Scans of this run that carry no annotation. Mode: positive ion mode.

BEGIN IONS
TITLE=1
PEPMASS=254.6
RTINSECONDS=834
65.7 18
161.7 21
165.7 22
169.7 18
183.6 18
192.0 21
198.6 54
199.6 17
200.7 21
216.6 71
234.6 100
236.6 19
236.6 37
252.6 19
END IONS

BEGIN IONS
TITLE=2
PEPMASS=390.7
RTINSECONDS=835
73.7 47
134.8 54
148.8 100
219.9 57
230.6 49
233.5 47
267.5 52
275.6 51
290.0 53
295.6 52
303.4 53
311.4 46
320.4 49
342.7 44
END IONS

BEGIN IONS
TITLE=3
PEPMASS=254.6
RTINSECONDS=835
56.3 29
116.0 28
126.8 31
132.7 26
138.7 26
151.7 29
160.1 34
182.7 29
186.8 31
198.6 89
216.6 83
234.6 28
234.6 100
235.6 28
END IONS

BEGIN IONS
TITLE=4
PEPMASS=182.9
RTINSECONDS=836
52.6 44
96.2 42
97.8 43
106.8 40
120.8 65
133.8 100
142.8 69
147.8 46
150.8 40
152.7 46
152.8 50
155.7 39
156.7 40
174.7 44
END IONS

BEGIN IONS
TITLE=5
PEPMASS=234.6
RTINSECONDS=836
108.9 56
130.4 65
138.8 70
150.2 54
170.7 69
180.7 61
184.7 67
185.7 60
197.5 55
198.6 85
201.6 55
216.6 100
216.6 82
234.6 89
END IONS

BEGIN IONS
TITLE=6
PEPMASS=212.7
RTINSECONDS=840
104.8 50
121.7 31
131.8 35
132.7 25
133.8 100
136.7 36
136.8 48
138.8 38
140.8 27
150.8 40
156.7 30
164.7 46
179.7 47
194.6 28
END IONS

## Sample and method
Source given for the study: Bryozoans and Tunicates
MS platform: maXis
Preparation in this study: Extracted with ethyl acetate and methanol; UPLC-MS/MS on a Bruker maXis qTOF.
Study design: Benthic interaction samples (mostly bryozoans and tunicates) were collected from ARMS plates in Moorea.
Setting: ARMS plates, Moorea, Pacific Ocean
Extract: ethyl acetate and methanol
Method: UPLC-MS/MS qTOF maXis
Project: Moorea Interactions 2014 UPLC-MS/MS qTOF Maxis
